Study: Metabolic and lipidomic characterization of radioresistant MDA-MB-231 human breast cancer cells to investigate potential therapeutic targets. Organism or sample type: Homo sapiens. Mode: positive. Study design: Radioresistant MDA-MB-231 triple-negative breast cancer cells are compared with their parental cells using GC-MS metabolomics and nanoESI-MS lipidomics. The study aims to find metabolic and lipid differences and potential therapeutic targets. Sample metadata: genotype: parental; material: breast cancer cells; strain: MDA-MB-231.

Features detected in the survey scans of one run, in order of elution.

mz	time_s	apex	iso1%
987.3	105	1.7e4	-
612.8	105	1.6e4	-
1104.4	105	1.6e4	-
796.6	105	2.3e4	-
774.9	105	2.0e4	-
813.5	105	1.9e4	-
607.5	105	1.9e4	-
826.2	105	1.8e4	-
639.3	105	1.8e4	-
1038.8	105	1.6e4	-
834.6	105	2.1e4	-
625.5	105	1.9e4	-
600.8	105	1.8e4	-
684.1	105	1.6e4	-
822.9	105	2.3e4	-
640.9	105	2.2e4	-
1036.5	105	2.1e4	-
744.6	105	2.1e4	-
823.8	105	2.0e4	-
686.0	105	1.8e4	-
775.7	105	1.8e4	-
724.4	105	1.7e4	-
809.6	105	2.0e4	-
631.0	105	2.0e4	-
1033.9	105	1.8e4	-
590.8	105	1.7e4	-
838.3	105	1.6e4	-
590.4	105	1.6e4	-
840.3	105	1.6e4	84
676.1	106	2.0e4	-
1036.0	106	2.0e4	-
616.0	106	2.0e4	-
720.1	106	2.5e4	73
594.0	106	2.5e4	-
641.2	106	2.0e4	-
612.1	106	1.9e4	-
778.3	106	1.9e4	-
747.4	106	1.8e4	-
1059.2	106	1.8e4	-
1039.1	106	1.8e4	-
